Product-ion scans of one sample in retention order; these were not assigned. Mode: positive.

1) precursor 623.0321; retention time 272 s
269.9229; 4,
289.9324; 6,
290.9185; 4,
331.9447; 11,
351.9514; 7,
393.9640; 18,
395.9608; 4,
413.9705; 13,
415.9662; 12,
455.9830; 19,
457.9800; 5,
475.9904; 21,
477.9861; 34,
478.9829; 4,
540.0045; 91,
541.0078; 11,
558.0154; 28,
623.0320; 100

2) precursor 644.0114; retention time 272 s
70.0326; 23,
86.0308; 9,
86.0647; 10,
120.0546; 12,
136.0513; 9,
155.0613; 18,
263.1261; 11,
278.1580; 11,
324.1234; 10,
337.2236; 10,
389.2153; 11,
391.2029; 70,
392.2069; 14,
437.1865; 100,
438.1902; 24,
439.1906; 13,
641.2867; 19,
644.0105; 21

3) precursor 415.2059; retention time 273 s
91.0243; 5,
104.0346; 2,
107.0577; 9,
119.0595; 100,
120.0634; 12,
135.0564; 12,
136.0592; 2

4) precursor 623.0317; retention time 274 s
269.9232; 4,
289.9315; 7,
331.9445; 12,
351.9527; 8,
353.9472; 4,
373.9566; 4,
393.9643; 19,
395.9621; 5,
413.9700; 11,
415.9677; 13,
455.9830; 17,
457.9791; 5,
475.9901; 20,
477.9853; 33,
540.0038; 91,
541.0074; 10,
558.0153; 31,
623.0314; 100

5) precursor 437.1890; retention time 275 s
358.1871; 2,
375.1920; 5,
397.1745; 100,
398.1782; 24,
399.1754; 4,
412.1774; 3,
415.1856; 21,
416.1885; 5,
421.1832; 5,
421.6837; 3,
437.1887; 13

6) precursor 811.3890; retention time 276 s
155.0492; 3,
281.0878; 5,
367.1292; 6,
375.1926; 4,
437.1884; 100,
438.1922; 24,
439.1958; 4,
453.1682; 6,
471.1813; 4,
539.2095; 5,
557.2201; 3,
625.2453; 3,
643.2561; 2,
711.2843; 2,
729.2910; 2

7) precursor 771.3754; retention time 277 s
397.1745; 100,
398.1776; 25,
399.1745; 7,
415.1855; 22,
416.1889; 5,
590.2719; 5,
590.7734; 3

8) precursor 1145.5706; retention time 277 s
397.1747; 100,
398.1780; 24,
399.1749; 6,
415.1859; 21,
416.1886; 5,
590.2724; 2,
771.3746; 8,
772.3782; 4

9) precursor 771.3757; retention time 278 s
397.1744; 100,
398.1782; 25,
399.1753; 7,
415.1857; 22,
416.1885; 5

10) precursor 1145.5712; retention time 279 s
397.1745; 100,
398.1780; 24,
399.1757; 6,
415.1853; 21,
416.1880; 5,
771.3734; 6,
772.3773; 3

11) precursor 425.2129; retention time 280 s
167.0395; 8,
185.0522; 20,
186.0541; 3,
195.0371; 5,
213.0491; 17,
214.0514; 3,
248.1042; 10,
249.1076; 3,
266.1159; 100,
267.1192; 22,
280.1324; 13,
281.1359; 3,
294.1125; 4

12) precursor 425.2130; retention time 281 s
130.9768; 4,
148.9897; 4,
167.0404; 7,
168.0445; 2,
185.0521; 25,
186.0543; 3,
195.0372; 6,
212.0651; 4,
213.0485; 20,
214.0521; 3,
248.1037; 10,
266.1154; 100,
267.1190; 16,
280.1320; 25,
281.1344; 7,
294.1118; 4

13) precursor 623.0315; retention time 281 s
269.9235; 4,
289.9319; 6,
331.9435; 9,
351.9524; 9,
353.9471; 4,
393.9634; 19,
413.9715; 12,
415.9663; 11,
455.9821; 16,
457.9783; 5,
475.9886; 19,
477.9857; 34,
540.0034; 91,
541.0049; 10,
558.0151; 28,
623.0313; 100

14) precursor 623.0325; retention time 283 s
289.9310; 5,
331.9448; 10,
351.9513; 7,
353.9481; 4,
393.9643; 19,
413.9705; 11,
415.9673; 13,
455.9831; 20,
457.9790; 5,
475.9907; 20,
477.9857; 36,
540.0042; 95,
541.0077; 10,
558.0150; 30,
559.0180; 4,
623.0315; 100

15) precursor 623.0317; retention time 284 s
289.9320; 5,
331.9454; 10,
333.9413; 4,
351.9505; 8,
353.9477; 5,
393.9639; 20,
413.9716; 13,
415.9669; 12,
455.9828; 17,
457.9804; 5,
475.9891; 20,
477.9854; 36,
540.0043; 100,
541.0063; 9,
558.0149; 29,
623.0314; 96

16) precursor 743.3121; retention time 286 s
195.0439; 5,
281.0877; 16,
295.1033; 11,
299.0980; 6,
367.1305; 12,
381.1448; 17,
382.1489; 4,
385.1398; 11,
453.1692; 4,
467.1862; 17,
471.1797; 14,
553.2247; 12,
554.2286; 4,
557.2191; 7,
639.2631; 9,
640.2677; 4,
643.2581; 4,
743.3118; 100

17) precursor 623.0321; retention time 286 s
289.9318; 6,
331.9446; 10,
351.9524; 8,
353.9469; 5,
373.9580; 4,
393.9645; 20,
413.9709; 14,
415.9661; 11,
455.9842; 17,
457.9796; 5,
475.9914; 21,
477.9861; 38,
540.0042; 98,
541.0062; 11,
558.0159; 32,
623.0317; 100

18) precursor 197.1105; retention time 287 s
70.0316; 25,
72.0476; 7,
91.0246; 23,
95.0184; 8,
98.0310; 51,
100.0463; 11,
105.0053; 35,
119.0239; 30,
124.0878; 45,
130.9766; 9,
135.0665; 7,
141.1169; 13,
153.0452; 8,
154.0509; 100,
155.0565; 8,
169.1125; 24,
180.0841; 8,
197.1096; 33

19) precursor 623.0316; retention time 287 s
269.9237; 4,
289.9306; 5,
331.9452; 12,
333.9410; 5,
351.9517; 9,
353.9469; 5,
393.9631; 23,
413.9711; 14,
415.9666; 13,
455.9836; 16,
457.9786; 6,
475.9907; 20,
477.9860; 34,
478.9835; 5,
540.0037; 100,
541.0062; 10,
558.0153; 32,
623.0314; 99

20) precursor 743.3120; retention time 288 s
195.0454; 8,
209.0621; 5,
281.0881; 18,
295.1057; 10,
299.0994; 7,
367.1295; 12,
381.1456; 22,
385.1399; 15,
453.1667; 5,
467.1850; 20,
468.1891; 5,
471.1789; 14,
553.2207; 12,
554.2245; 4,
557.2178; 10,
639.2646; 9,
643.2578; 5,
743.3111; 100

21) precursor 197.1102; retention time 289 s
70.0316; 68,
72.0480; 16,
91.0232; 9,
95.0199; 7,
98.0311; 79,
100.0481; 16,
105.0061; 22,
108.0253; 9,
124.0872; 39,
125.0913; 9,
137.0452; 10,
141.1157; 13,
149.0842; 7,
154.0512; 100,
155.0534; 12,
157.0806; 7,
169.1116; 35,
197.1102; 38

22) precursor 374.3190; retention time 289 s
255.2179; 100,
256.2216; 19,
343.1628; 6,
358.1882; 11,
359.1914; 3,
374.3184; 3

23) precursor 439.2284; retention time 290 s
130.9778; 2,
167.0406; 7,
185.0526; 19,
186.0534; 3,
195.0366; 4,
212.0650; 6,
213.0488; 18,
214.0526; 3,
229.1400; 3,
262.1208; 5,
280.1318; 100,
281.1360; 21,
308.1274; 8,
326.1997; 2,
397.1710; 8,
398.1755; 2,
437.1884; 10

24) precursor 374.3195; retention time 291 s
211.0611; 4,
255.2183; 100,
256.2222; 20,
257.2252; 2,
343.1633; 11,
344.1659; 2,
358.1884; 19,
359.1908; 4,
374.3168; 3

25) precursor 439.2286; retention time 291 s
120.0551; 2,
130.9766; 2,
167.0373; 5,
183.1288; 2,
185.0516; 17,
186.0548; 4,
195.0357; 4,
212.0694; 4,
213.0502; 22,
214.0513; 3,
224.0670; 3,
229.1404; 3,
262.1211; 4,
280.1324; 100,
281.1358; 27,
308.1303; 6,
397.1754; 10,
437.1886; 20

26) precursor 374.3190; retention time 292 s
211.0618; 3,
255.2182; 100,
256.2220; 19,
257.2243; 2,
343.1657; 8,
358.1879; 12,
374.3176; 4

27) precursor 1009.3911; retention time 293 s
303.0712; 23,
389.1129; 41,
407.1239; 14,
475.1515; 33,
493.1620; 22,
561.1896; 43,
562.1977; 10,
579.2013; 44,
580.2091; 11,
647.2302; 37,
665.2391; 62,
666.2462; 13,
733.2692; 24,
751.2739; 24,
819.3033; 11,
905.3420; 8,
923.3512; 16,
1009.3903; 100

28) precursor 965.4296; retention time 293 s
69.0009; 7,
105.0278; 2,
155.0484; 100,
156.0530; 6,
173.0611; 12,
191.0727; 2,
241.0914; 28,
242.0951; 4,
259.1052; 12,
327.1333; 10,
328.1353; 3,
345.1454; 9,
360.1847; 3,
413.1731; 3,
431.1860; 7,
517.2198; 3

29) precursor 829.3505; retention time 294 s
281.0870; 7,
295.1043; 5,
367.1304; 7,
381.1471; 6,
385.1382; 4,
453.1691; 3,
467.1845; 10,
471.1789; 8,
553.2239; 8,
554.2277; 3,
557.2194; 9,
639.2625; 7,
640.2672; 3,
643.2571; 4,
725.2994; 6,
726.2984; 2,
729.2932; 2,
829.3499; 100

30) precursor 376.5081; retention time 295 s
98.9558; 10,
120.0543; 6,
130.9775; 7,
148.9892; 14,
154.9885; 23,
211.0623; 22,
223.0319; 11,
234.0537; 5,
255.2177; 87,
256.2200; 7,
319.1244; 13,
320.1241; 5,
333.1795; 6,
343.1641; 11,
344.1683; 7,
358.1878; 100,
359.1912; 15,
360.1921; 8

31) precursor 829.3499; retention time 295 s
195.0442; 3,
281.0879; 11,
295.1040; 5,
299.1011; 4,
367.1299; 9,
381.1450; 9,
385.1416; 7,
453.1705; 6,
467.1848; 16,
468.1887; 3,
471.1799; 11,
553.2232; 13,
557.2174; 8,
639.2625; 9,
643.2592; 6,
725.3007; 7,
729.2982; 3,
829.3488; 100

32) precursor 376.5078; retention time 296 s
98.9547; 8,
130.9768; 8,
148.0535; 8,
148.9904; 7,
154.9899; 30,
211.0603; 21,
223.0332; 6,
255.2178; 30,
256.2201; 9,
269.2356; 8,
319.1266; 23,
333.1762; 9,
343.1627; 24,
344.1669; 9,
358.1874; 100,
359.1909; 22,
360.1880; 11,
374.3205; 7

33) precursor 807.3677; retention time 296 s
69.0011; 11,
101.0304; 4,
129.0758; 3,
155.0483; 100,
156.0540; 11,
171.0602; 3,
173.0605; 10,
241.0910; 19,
242.0930; 5,
244.1105; 3,
259.1047; 6,
341.1847; 4,
345.1449; 8,
413.1698; 10,
415.1706; 3,
432.2036; 3,
435.2115; 10,
805.4918; 5

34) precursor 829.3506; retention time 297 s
281.0872; 13,
295.1039; 8,
299.1015; 5,
367.1287; 12,
381.1462; 12,
385.1385; 7,
453.1700; 6,
467.1842; 15,
468.1878; 3,
471.1797; 11,
539.2051; 4,
553.2245; 11,
557.2206; 9,
639.2653; 9,
643.2557; 6,
725.3000; 7,
729.2995; 4,
829.3496; 100

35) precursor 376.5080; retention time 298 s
95.0553; 10,
130.9778; 35,
132.0771; 14,
148.0551; 9,
148.9913; 13,
154.9892; 17,
167.0025; 9,
211.0618; 33,
223.0382; 14,
255.2198; 32,
269.2373; 12,
319.1274; 24,
333.1785; 15,
343.1631; 22,
344.1713; 10,
358.1883; 100,
359.1938; 35,
374.3190; 13

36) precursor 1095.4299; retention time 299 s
303.0692; 9,
389.1108; 52,
407.1230; 19,
475.1497; 37,
493.1604; 17,
561.1907; 44,
562.1937; 12,
579.2036; 30,
647.2275; 47,
648.2415; 12,
665.2388; 25,
733.2659; 20,
751.2751; 25,
752.2811; 15,
819.3076; 15,
837.3161; 16,
1009.3910; 10,
1095.4250; 100

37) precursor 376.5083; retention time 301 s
105.0422; 8,
130.9782; 32,
132.0754; 7,
148.9888; 21,
154.9924; 14,
179.0735; 8,
211.0612; 25,
212.0648; 7,
223.0333; 14,
255.2153; 23,
269.2351; 13,
319.1255; 17,
343.1622; 36,
358.1881; 100,
359.1910; 31,
360.2087; 8,
374.3188; 7

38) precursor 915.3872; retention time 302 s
281.0858; 4,
295.1024; 2,
367.1288; 3,
381.1443; 3,
385.1405; 3,
453.1685; 3,
467.1865; 7,
471.1817; 5,
553.2217; 6,
557.2166; 6,
639.2675; 5,
640.2613; 2,
643.2549; 5,
725.3009; 7,
729.2944; 3,
811.3382; 4,
812.3383; 2,
915.3878; 100

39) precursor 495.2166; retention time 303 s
104.0784; 3,
105.0059; 58,
106.0086; 4,
154.9944; 3,
171.0429; 8,
184.0537; 11,
195.0658; 3,
211.0626; 11,
212.0632; 2,
318.1186; 2,
373.1769; 4,
374.1844; 2,
439.1512; 12,
440.1561; 4,
478.2151; 4,
479.2195; 3,
493.2977; 2,
495.2165; 100

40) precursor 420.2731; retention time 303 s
88.9773; 9,
95.0546; 7,
104.9738; 8,
119.9839; 22,
130.9767; 41,
132.0229; 10,
148.9889; 41,
160.0184; 9,
166.9988; 12,
179.0175; 100,
196.0465; 26,
242.2327; 9,
266.2317; 10,
299.2480; 10,
312.2428; 29,
313.2509; 9,
341.2548; 8,
344.2181; 12

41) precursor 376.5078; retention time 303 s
113.0335; 10,
130.9803; 15,
148.9886; 18,
167.0012; 12,
211.0618; 34,
223.0327; 22,
255.2167; 22,
269.2332; 7,
319.1259; 8,
321.1285; 8,
335.2092; 8,
343.1669; 24,
344.1627; 8,
358.1867; 100,
359.1914; 20,
374.3187; 7

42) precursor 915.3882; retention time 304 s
281.0876; 6,
295.1054; 3,
367.1302; 6,
381.1443; 6,
385.1414; 4,
453.1708; 4,
467.1851; 8,
471.1805; 6,
553.2245; 9,
554.2244; 3,
557.2201; 7,
639.2628; 6,
640.2672; 3,
643.2593; 6,
725.3012; 5,
729.2927; 3,
811.3387; 4,
915.3870; 100

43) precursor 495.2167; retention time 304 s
95.0211; 1,
105.0056; 58,
106.0086; 4,
154.9957; 2,
171.0415; 2,
195.0655; 3,
196.0721; 2,
211.0621; 16,
212.0646; 3,
213.0617; 2,
373.1758; 5,
374.1812; 3,
439.1511; 16,
440.1557; 5,
441.1508; 2,
478.2127; 6,
479.2173; 2,
495.2174; 100

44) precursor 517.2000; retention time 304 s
86.0636; 1,
120.0562; 1,
140.0448; 1,
148.9900; 1,
184.0539; 4,
241.0597; 1,
246.9638; 1,
281.0301; 1,
306.1152; 1,
371.1525; 1,
514.3069; 1,
514.3599; 1,
515.2868; 1,
515.3331; 1,
515.3671; 2,
517.2001; 100

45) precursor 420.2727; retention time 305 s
112.9632; 11,
119.9849; 24,
122.0027; 9,
130.9770; 57,
132.0240; 11,
148.9901; 32,
160.0226; 11,
167.0042; 14,
171.0424; 9,
178.0331; 12,
179.0175; 100,
180.0227; 9,
196.0458; 31,
211.1241; 8,
242.2344; 10,
299.2453; 18,
312.2443; 40,
344.2141; 16

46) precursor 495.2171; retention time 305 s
105.0057; 68,
106.0091; 6,
154.9933; 3,
171.0435; 1,
195.0653; 3,
196.0717; 2,
211.0618; 16,
212.0641; 2,
373.1767; 4,
374.1829; 3,
439.1530; 15,
440.1537; 5,
478.2130; 5,
479.2203; 2,
495.2168; 100

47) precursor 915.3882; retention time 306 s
281.0874; 8,
299.0971; 4,
367.1253; 5,
381.1408; 3,
385.1377; 4,
453.1624; 3,
467.1884; 6,
468.1852; 4,
471.1794; 5,
495.2151; 4,
553.2230; 7,
557.2174; 6,
639.2634; 8,
643.2613; 5,
725.2906; 4,
733.4352; 4,
811.3400; 5,
915.3865; 100

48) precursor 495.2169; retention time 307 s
105.0056; 71,
106.0097; 6,
154.9946; 3,
171.0415; 1,
195.0669; 2,
211.0624; 17,
212.0652; 1,
318.1164; 2,
373.1766; 5,
374.1825; 2,
422.1465; 2,
439.1523; 15,
440.1562; 5,
441.1522; 2,
478.2113; 4,
479.2178; 2,
495.2166; 100

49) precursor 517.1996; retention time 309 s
84.0493; 1,
86.0653; 1,
130.9784; 1,
140.0441; 2,
161.0006; 3,
165.0692; 1,
184.0526; 3,
194.9851; 1,
266.0416; 2,
407.2033; 2,
461.1343; 13,
462.1333; 4,
463.1435; 2,
514.3589; 2,
515.3141; 2,
515.3683; 5,
517.1988; 100

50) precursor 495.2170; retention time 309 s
105.0060; 59,
106.0082; 5,
154.9915; 5,
171.0427; 13,
195.0678; 3,
211.0626; 14,
327.2808; 6,
347.1952; 4,
373.1745; 3,
374.1773; 3,
422.1507; 2,
439.1515; 21,
440.1628; 3,
441.1610; 2,
478.2169; 5,
480.2261; 3,
493.3117; 77,
495.2172; 100

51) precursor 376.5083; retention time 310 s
86.0655; 15,
129.0770; 18,
130.9771; 79,
148.9922; 28,
167.0009; 25,
211.0625; 53,
223.0340; 30,
255.2202; 18,
319.1258; 28,
343.1647; 28,
358.1877; 100,
359.1880; 27,
359.2468; 14

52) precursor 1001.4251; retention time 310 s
281.0885; 2,
367.1290; 2,
381.1438; 2,
453.1705; 4,
467.1864; 4,
471.1784; 3,
553.2258; 6,
554.2250; 2,
557.2178; 4,
639.2624; 5,
640.2670; 2,
643.2580; 4,
725.3031; 5,
729.2961; 3,
811.3360; 3,
815.3326; 2,
897.3774; 2,
1001.4239; 100

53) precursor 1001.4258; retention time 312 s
281.0875; 2,
367.1284; 4,
381.1455; 2,
385.1393; 2,
453.1689; 3,
467.1848; 5,
471.1756; 2,
539.2040; 2,
553.2252; 6,
557.2213; 4,
639.2646; 6,
643.2566; 5,
725.3006; 5,
729.2978; 3,
811.3372; 3,
815.3403; 3,
897.3726; 2,
1001.4247; 100

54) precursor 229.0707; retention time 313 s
77.0057; 22,
86.0310; 4,
86.9459; 4,
95.0189; 5,
105.0055; 100,
106.0087; 4,
112.9633; 5,
116.9594; 3,
130.9766; 20,
148.0637; 7,
148.9894; 7,
167.0033; 5

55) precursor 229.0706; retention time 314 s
77.0073; 11,
95.0187; 4,
98.9468; 4,
105.0054; 100,
106.0097; 13,
112.9617; 4,
118.9780; 4,
125.0450; 6,
130.9773; 20,
148.9895; 16,
149.0676; 4,
152.9840; 4,
167.0027; 7

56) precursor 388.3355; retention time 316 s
84.0509; 4,
88.0475; 6,
114.0647; 14,
130.9776; 4,
132.0773; 78,
133.0797; 5,
148.9912; 4,
150.0894; 9,
176.0396; 4,
223.0471; 4,
283.2519; 100,
284.2544; 27,
388.3350; 13

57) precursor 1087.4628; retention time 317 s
367.1293; 2,
453.1711; 2,
467.1837; 2,
471.1825; 2,
539.2087; 2,
553.2266; 4,
557.2172; 3,
639.2644; 5,
640.2681; 2,
643.2603; 3,
725.2979; 4,
729.2951; 3,
811.3346; 4,
815.3402; 2,
897.3770; 2,
901.3726; 2,
983.4188; 2,
1087.4624; 100

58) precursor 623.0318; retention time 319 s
289.9308; 7,
291.9274; 4,
331.9447; 10,
351.9516; 7,
353.9480; 4,
393.9637; 22,
395.9604; 5,
413.9716; 13,
415.9676; 13,
455.9836; 18,
457.9798; 6,
475.9889; 20,
477.9857; 36,
540.0045; 100,
541.0062; 12,
558.0141; 32,
623.0323; 97

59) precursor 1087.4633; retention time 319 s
281.0871; 2,
367.1289; 3,
453.1701; 2,
467.1866; 4,
471.1845; 2,
553.2225; 5,
557.2226; 3,
639.2629; 6,
643.2566; 4,
725.2983; 4,
726.3148; 2,
729.2972; 3,
811.3372; 3,
812.3428; 2,
815.3409; 3,
897.3757; 3,
901.3599; 2,
1087.4639; 100

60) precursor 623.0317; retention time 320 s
125.9672; 4,
287.9355; 4,
289.9313; 7,
331.9449; 12,
351.9520; 9,
353.9481; 5,
393.9638; 25,
413.9705; 15,
415.9671; 13,
455.9823; 19,
457.9785; 6,
475.9899; 21,
477.9854; 36,
540.0037; 100,
541.0059; 11,
558.0152; 29,
559.0187; 4,
623.0308; 88

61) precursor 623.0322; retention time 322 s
289.9321; 7,
311.9373; 4,
331.9440; 13,
333.9414; 4,
351.9508; 9,
373.9579; 5,
393.9631; 22,
395.9613; 4,
413.9706; 15,
415.9663; 14,
455.9829; 22,
457.9802; 7,
475.9909; 22,
477.9850; 36,
540.0042; 100,
541.0064; 11,
558.0155; 33,
623.0311; 89

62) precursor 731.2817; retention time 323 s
194.9853; 42,
217.0287; 25,
281.0856; 31,
303.0723; 51,
367.1292; 46,
389.1121; 99,
390.1152; 17,
475.1479; 48,
476.1537; 18,
561.1895; 33,
602.2227; 25,
644.0078; 48,
645.7476; 20,
647.2314; 22,
688.2629; 29,
688.7632; 37,
728.4691; 21,
731.2811; 100

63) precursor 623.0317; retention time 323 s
269.9250; 4,
287.9350; 5,
289.9320; 6,
290.9157; 5,
331.9447; 12,
351.9515; 9,
353.9480; 4,
393.9637; 25,
413.9714; 14,
415.9673; 13,
455.9824; 21,
457.9789; 7,
475.9914; 22,
477.9859; 38,
540.0036; 100,
541.0063; 10,
558.0163; 33,
623.0315; 91

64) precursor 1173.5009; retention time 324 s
367.1247; 1,
453.1713; 2,
467.1845; 2,
471.1831; 2,
539.2087; 2,
553.2241; 3,
557.2182; 3,
639.2629; 4,
643.2557; 2,
725.2981; 3,
729.2964; 3,
811.3405; 3,
897.3818; 3,
898.3774; 1,
901.3716; 2,
983.4233; 2,
987.4090; 1,
1173.5007; 100

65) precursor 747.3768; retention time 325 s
195.0650; 2,
211.0620; 2,
353.1480; 1,
489.2779; 1,
517.2758; 1,
518.2834; 2,
519.2866; 1,
520.2924; 1,
534.2766; 2,
537.3026; 3,
538.3045; 1,
568.2836; 2,
583.2540; 1,
691.3137; 2,
692.3182; 2,
730.3701; 2,
731.3744; 1,
747.3768; 100

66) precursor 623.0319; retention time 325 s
287.9345; 4,
289.9326; 7,
331.9446; 11,
351.9519; 9,
353.9478; 4,
373.9573; 4,
393.9637; 20,
413.9710; 13,
415.9667; 12,
455.9828; 17,
457.9771; 6,
475.9904; 20,
477.9862; 35,
478.9839; 4,
540.0038; 100,
541.0068; 10,
558.0153; 26,
623.0320; 98

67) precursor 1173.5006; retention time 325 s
367.1269; 2,
381.1440; 2,
467.1878; 3,
471.1831; 4,
553.2224; 2,
557.2196; 4,
625.2462; 2,
639.2642; 4,
643.2603; 4,
725.3072; 5,
729.2960; 3,
811.3380; 6,
815.3438; 3,
897.3793; 4,
898.3753; 2,
901.3798; 3,
1069.4479; 2,
1173.4995; 100

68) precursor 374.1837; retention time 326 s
148.0652; 8,
149.0745; 30,
195.0653; 9,
211.0621; 10,
283.2502; 15,
342.1571; 15,
344.1531; 23,
344.6560; 9,
346.1497; 11,
349.6699; 22,
350.1716; 15,
358.1695; 100,
358.6714; 51,
359.1721; 21,
365.6807; 48,
366.1824; 35,
366.6825; 9,
374.1831; 85

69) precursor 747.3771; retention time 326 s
195.0646; 2,
211.0627; 3,
353.1487; 1,
371.1596; 1,
489.2781; 1,
517.2709; 1,
518.2818; 2,
534.2787; 1,
537.3010; 3,
538.3035; 1,
568.2845; 2,
569.2878; 1,
583.2542; 1,
691.3121; 3,
692.3168; 1,
730.3721; 2,
731.3785; 1,
747.3769; 100

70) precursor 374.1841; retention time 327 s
148.0653; 6,
149.0735; 23,
195.0650; 6,
211.0635; 8,
342.1549; 7,
344.1536; 14,
344.6542; 9,
346.1509; 10,
349.6698; 21,
350.1687; 13,
357.1775; 8,
358.1697; 100,
358.6712; 50,
359.1728; 25,
365.6819; 47,
366.1836; 29,
366.6818; 8,
374.1830; 88

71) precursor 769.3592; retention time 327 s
281.0879; 8,
303.0724; 14,
367.1279; 6,
389.1129; 13,
453.1691; 4,
475.1528; 6,
539.2009; 3,
556.2608; 8,
558.2771; 13,
559.2731; 4,
561.1947; 5,
574.2689; 9,
647.2335; 4,
751.3503; 15,
752.3573; 24,
753.3589; 12,
754.3591; 6,
769.3582; 100

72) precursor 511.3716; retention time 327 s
161.0397; 17,
163.0528; 13,
178.0663; 43,
180.0804; 8,
206.0641; 77,
207.0680; 13,
224.0756; 61,
234.0608; 46,
235.0650; 14,
252.0722; 100,
253.0768; 17,
309.2684; 17,
311.2815; 16,
341.2946; 25,
364.2023; 16,
455.2026; 10,
508.3289; 14,
509.3115; 77

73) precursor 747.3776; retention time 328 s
195.0657; 3,
211.0621; 3,
353.1547; 1,
371.1590; 1,
489.2797; 2,
517.2740; 1,
518.2827; 2,
519.2818; 1,
534.2810; 1,
535.2847; 1,
537.3013; 3,
568.2849; 2,
583.2545; 1,
584.2570; 1,
691.3134; 3,
692.3165; 1,
730.3745; 3,
747.3776; 100

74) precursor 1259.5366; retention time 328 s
367.1303; 1,
453.1706; 1,
467.1868; 2,
539.2062; 2,
553.2244; 2,
557.2166; 2,
625.2492; 2,
639.2623; 2,
643.2579; 2,
725.3055; 3,
729.2932; 2,
811.3336; 3,
815.3353; 4,
897.3776; 3,
901.3759; 2,
987.4123; 1,
1069.4547; 2,
1259.5385; 100

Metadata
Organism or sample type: Bacillus sp.
Acquired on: impact HD
Study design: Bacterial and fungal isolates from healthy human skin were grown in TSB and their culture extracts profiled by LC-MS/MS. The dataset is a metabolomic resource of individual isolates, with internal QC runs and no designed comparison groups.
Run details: extract: SPE HLB, 100% MeOH elution; setting: human skin isolate; material: culture extract of skin isolate; medium: TSB
Title: Human Skin Microbiome Isolates
MassIVE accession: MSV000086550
